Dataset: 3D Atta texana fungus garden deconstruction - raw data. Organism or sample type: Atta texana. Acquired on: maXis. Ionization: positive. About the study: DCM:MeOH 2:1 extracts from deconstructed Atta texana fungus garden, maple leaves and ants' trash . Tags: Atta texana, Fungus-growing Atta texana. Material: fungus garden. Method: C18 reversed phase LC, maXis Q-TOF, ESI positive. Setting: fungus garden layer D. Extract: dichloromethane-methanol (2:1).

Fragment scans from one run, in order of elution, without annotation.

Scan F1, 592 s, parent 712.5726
strong (>30%): 239.0542
medium (5-30%): 149.0573 190.1639 193.0488 195.0624 211.0633 221.0415 240.0587 295.1145
weak (<5%): 98.9785 109.1012 161.1270 167.0277 177.0494 249.1051 257.0662 474.3638

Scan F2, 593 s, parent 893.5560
strong (>30%): 539.2422 540.2452
medium (5-30%): 380.1703 541.2443 615.2585 616.2608 893.5562
weak (<5%): 362.1596

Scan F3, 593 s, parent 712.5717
strong (>30%): 239.0535
medium (5-30%): 149.0565 193.0501 221.0437 240.0567 257.0656 295.1150 313.1247
weak (<5%): 177.0537 195.0652 241.0637 314.1300 425.2567

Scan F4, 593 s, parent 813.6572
strong (>30%): 336.1434 350.1978 424.2662 442.2771 480.3294 554.3987
medium (5-30%): 238.0630 256.0703 269.1011 294.1305 312.1392 369.2169 396.2798 425.2654 481.3325 498.3427 555.4054 610.4640

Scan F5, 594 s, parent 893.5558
strong (>30%): 539.2417 540.2452
medium (5-30%): 541.2453 615.2592 616.2620 893.5563

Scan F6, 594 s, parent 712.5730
strong (>30%): 221.0423 239.0527
medium (5-30%): 149.0574 169.0479 177.0513 193.0460 195.0622 223.0593 240.0520 241.0687 257.0630 295.1193 296.1241 313.1313 415.2780 425.2520
weak (<5%): 159.1185 295.1577

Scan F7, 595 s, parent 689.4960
strong (>30%): 689.4963
medium (5-30%): 151.0656 179.0721 179.0999 181.1164 223.0553 232.1991 241.0691 311.2749 437.3098 465.2424 467.2501 577.3693 579.3759 580.3892 648.4874 686.3984 686.5585

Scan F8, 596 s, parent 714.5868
strong (>30%): 239.0517 241.0680
medium (5-30%): 151.0728 167.0675 169.0477 179.0354 179.0659 193.0511 195.0674 197.0780 221.0417 223.0615 224.0569 242.0756 257.0655 297.1272 298.1359 315.1367

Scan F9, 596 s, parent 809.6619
strong (>30%): 290.1394 336.1434
medium (5-30%): 121.0961 169.0494 218.1519 244.1310 246.1463 247.1461 272.1368 292.1503 308.1462 318.1321 334.1285 337.1530 354.1554 392.2133 424.2636 809.6694

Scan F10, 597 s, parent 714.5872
strong (>30%): 197.0776 221.0448 223.0587 241.0682
medium (5-30%): 169.0468 169.0845 177.0519 179.0699 191.1768 195.0636 239.0552 240.0520 242.0693 259.0748 295.1159 297.1314 298.1351 313.1257

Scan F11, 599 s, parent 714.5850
strong (>30%): 221.0416 223.0540 241.0675
medium (5-30%): 123.0753 151.0751 169.0494 169.0807 179.0658 195.0630 197.0790 222.0449 239.0532 240.0551 259.0811 295.1098 297.1273 315.1330 425.2627

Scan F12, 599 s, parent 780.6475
strong (>30%): 391.2589 521.3952
medium (5-30%): 231.1921 234.1257 279.1323 290.1330 334.1372 336.1376 392.2611 393.2796 409.2675 465.3301 477.2610 522.3904 605.4623 652.5254 735.5790 736.5849
